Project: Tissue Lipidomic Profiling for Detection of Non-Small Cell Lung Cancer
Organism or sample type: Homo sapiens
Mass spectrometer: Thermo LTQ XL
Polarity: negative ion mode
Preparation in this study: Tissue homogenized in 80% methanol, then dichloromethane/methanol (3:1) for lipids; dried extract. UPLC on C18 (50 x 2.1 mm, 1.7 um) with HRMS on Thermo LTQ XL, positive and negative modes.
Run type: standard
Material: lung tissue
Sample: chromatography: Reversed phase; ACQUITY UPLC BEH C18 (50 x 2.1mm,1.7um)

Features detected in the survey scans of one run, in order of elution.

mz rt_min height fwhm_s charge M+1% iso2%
127.003 10.11 3.9e4 98 - - -
271.228 10.11 3.6e4 54 - - -
185.035 10.11 2.0e4 13 - - -
143.035 10.12 4.5e4 16 - - -
113.018 10.12 2.7e4 13 - - -
253.020 10.12 2.4e4 31 - - -
136.003 10.12 2.0e4 13 - - -
109.998 10.12 1.8e4 8 - - -
193.029 10.14 3.2e4 65 - - -
117.054 10.14 2.5e4 8 - - -
280.990 10.14 2.4e4 18 - - -
346.997 10.14 2.3e4 9 - - -
139.050 10.14 2.3e4 11 - - -
164.035 10.16 3.7e4 49 - - -
452.923 10.16 3.1e4 13 - - -
157.040 10.16 2.9e4 5 - - -
269.213 10.16 2.9e4 12 - - -
148.014 10.16 2.3e4 27 - - -
127.037 10.16 2.1e4 11 - - -
528.087 10.16 2.0e4 11 - - -
295.966 10.16 1.7e4 7 - - -
285.967 10.18 3.6e4 38 - - -
221.800 10.18 3.0e4 6 - - -
159.056 10.18 2.6e4 18 - - -
158.892 10.18 2.5e4 24 - - -
166.040 10.18 2.4e4 28 - - -
257.955 10.18 2.1e4 12 - - -
201.941 10.18 1.8e4 14 - - -
250.045 10.20 3.7e4 82 - - -
226.966 10.20 3.2e4 14 - - -
222.878 10.20 2.6e4 36 - - -
135.044 10.20 2.6e4 40 - - -
271.957 10.20 2.2e4 13 - - -
142.050 10.20 2.2e4 18 - - -
250.965 10.20 2.1e4 6 - - -
471.984 10.22 4.8e4 47 - - -
427.129 10.22 3.0e4 74 - - -
647.064 10.22 2.9e4 15 - - -
191.046 10.22 2.8e4 16 - - -
171.102 10.22 2.2e4 20 - - -
